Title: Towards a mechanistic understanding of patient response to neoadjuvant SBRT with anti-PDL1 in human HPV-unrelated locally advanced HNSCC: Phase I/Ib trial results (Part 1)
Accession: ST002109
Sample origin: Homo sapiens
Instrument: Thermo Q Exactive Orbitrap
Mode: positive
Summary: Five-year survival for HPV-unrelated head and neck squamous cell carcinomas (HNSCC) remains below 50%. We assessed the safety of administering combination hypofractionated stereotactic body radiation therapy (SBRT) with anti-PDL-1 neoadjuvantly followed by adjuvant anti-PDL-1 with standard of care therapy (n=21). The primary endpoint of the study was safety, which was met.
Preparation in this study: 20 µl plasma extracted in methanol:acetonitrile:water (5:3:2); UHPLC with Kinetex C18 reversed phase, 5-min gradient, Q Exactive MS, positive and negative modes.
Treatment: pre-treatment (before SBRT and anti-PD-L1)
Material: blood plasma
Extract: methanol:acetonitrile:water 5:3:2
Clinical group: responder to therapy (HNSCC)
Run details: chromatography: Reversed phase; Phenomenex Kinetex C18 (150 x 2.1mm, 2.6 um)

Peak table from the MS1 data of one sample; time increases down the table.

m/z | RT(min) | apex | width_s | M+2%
72.058 | 2.69 | 9.8e3 | 23 | -
105.111 | 2.69 | 1.8e4 | 5 | -
86.072 | 2.69 | 1.3e4 | 6 | -
125.059 | 2.69 | 1.1e4 | 9 | -
140.036 | 2.69 | 1.1e4 | 8 | -
234.098 | 2.69 | 1.1e4 | 3 | -
86.084 | 2.69 | 9.7e3 | 5 | -
89.060 | 2.69 | 8.6e3 | 2 | -
103.087 | 2.70 | 1.3e4 | 12 | -
269.211 | 2.70 | 1.2e4 | 11 | -
86.037 | 2.70 | 1.2e4 | 9 | -
100.087 | 2.70 | 1.1e4 | 2 | -
438.378 | 2.71 | 1.8e4 | 4 | -
798.538 | 2.71 | 1.8e4 | 11 | -
153.139 | 2.71 | 1.2e4 | 3 | -
570.457 | 2.71 | 1.1e4 | 3 | -
82.639 | 2.71 | 1.5e4 | 4 | -
150.128 | 2.71 | 1.4e4 | 32 | -
82.042 | 2.71 | 1.2e4 | 10 | -
125.035 | 2.71 | 1.0e4 | 4 | -
542.321 | 2.72 | 1.5e4 | 15 | -
180.065 | 2.72 | 1.1e4 | 4 | -
155.056 | 2.72 | 1.0e4 | 5 | -
115.076 | 2.72 | 1.0e4 | 3 | -
215.128 | 2.72 | 9.7e3 | 4 | -
113.060 | 2.73 | 6.3e4 | 10 | -
299.079 | 2.73 | 1.5e4 | 8 | -
99.045 | 2.73 | 1.3e4 | 11 | -
83.037 | 2.73 | 1.2e4 | 8 | -
121.051 | 2.73 | 9.7e3 | 3 | -
145.985 | 2.73 | 9.3e3 | 2 | -
137.107 | 2.73 | 8.1e3 | 4 | -
554.175 | 2.73 | 6.9e4 | 2 | 22
281.247 | 2.73 | 3.0e4 | 3 | -
83.487 | 2.73 | 2.6e4 | 7 | -
526.431 | 2.73 | 2.3e4 | 3 | -
828.550 | 2.73 | 2.1e4 | 14 | -
482.405 | 2.73 | 2.1e4 | 4 | -
797.586 | 2.73 | 2.0e4 | 11 | -
112.896 | 2.73 | 1.9e4 | 9 | -
800.615 | 2.73 | 1.6e4 | 9 | -
796.075 | 2.73 | 1.4e4 | 2 | -
824.554 | 2.73 | 1.3e4 | 14 | -
350.326 | 2.73 | 1.3e4 | 4 | -
281.165 | 2.73 | 1.2e4 | 7 | -
769.555 | 2.73 | 1.1e4 | 23 | -
82.638 | 2.74 | 2.7e4 | 7 | -
675.542 | 2.75 | 1.1e4 | 5 | -
752.557 | 2.75 | 9.3e3 | 2 | -
141.015 | 2.76 | 1.2e4 | 5 | -
480.308 | 2.77 | 2.1e4 | 18 | -
830.564 | 2.77 | 1.3e4 | 17 | -
346.009 | 2.77 | 1.0e4 | 4 | -
148.074 | 2.77 | 8.8e3 | 4 | -
96.922 | 2.78 | 1.5e4 | 13 | -
121.975 | 2.78 | 1.2e4 | 13 | -
139.157 | 2.78 | 1.2e4 | 6 | -
281.051 | 2.78 | 9.2e3 | 3 | -
127.074 | 2.78 | 8.7e3 | 4 | -
178.072 | 2.78 | 8.6e3 | 5 | -
215.104 | 2.79 | 8.5e3 | 6 | -
99.019 | 2.79 | 8.2e3 | 4 | -
269.226 | 2.80 | 4.5e4 | 2 | -
770.565 | 2.80 | 2.9e4 | 7 | -
240.232 | 2.80 | 1.5e4 | 23 | -
227.154 | 2.80 | 1.3e4 | 13 | -
170.096 | 2.80 | 1.1e4 | 12 | -
269.107 | 2.80 | 9.3e3 | 7 | -
520.339 | 2.80 | 4.2e4 | 2 | -
785.586 | 2.80 | 4.2e4 | 2 | -
701.558 | 2.80 | 2.2e4 | 7 | -
139.061 | 2.80 | 2.1e4 | 13 | -
374.098 | 2.80 | 1.1e4 | 8 | -
197.067 | 2.80 | 8.8e3 | 5 | -
134.045 | 2.82 | 1.1e4 | 6 | -
176.101 | 2.82 | 9.1e3 | 4 | -
145.041 | 2.82 | 8.6e3 | 5 | -
223.988 | 2.83 | 1.7e4 | 32 | -
109.076 | 2.84 | 1.5e5 | 10 | -
113.060 | 2.84 | 5.2e4 | 2 | -
154.134 | 2.84 | 1.6e4 | 3 | -
281.052 | 2.84 | 8.7e3 | 2 | -
113.091 | 2.84 | 1.2e4 | 5 | -
773.586 | 2.84 | 1.1e4 | 4 | -
82.042 | 2.85 | 1.5e4 | 8 | -
154.093 | 2.85 | 1.4e4 | 5 | -
228.232 | 2.85 | 1.2e4 | 7 | -
164.093 | 2.85 | 1.2e4 | 6 | -
595.156 | 2.85 | 1.2e4 | 5 | -
124.076 | 2.85 | 1.1e4 | 7 | -
180.065 | 2.85 | 7.7e3 | 2 | -
155.093 | 2.86 | 3.2e4 | 31 | -
85.068 | 2.86 | 2.1e4 | 15 | -
127.106 | 2.86 | 1.3e4 | 17 | -
89.507 | 2.86 | 1.1e4 | 11 | -
150.077 | 2.86 | 1.1e4 | 9 | -
248.059 | 2.86 | 1.0e4 | 6 | -
121.040 | 2.86 | 1.0e4 | 4 | -
145.097 | 2.86 | 1.6e4 | 7 | -
100.027 | 2.86 | 1.5e4 | 9 | -
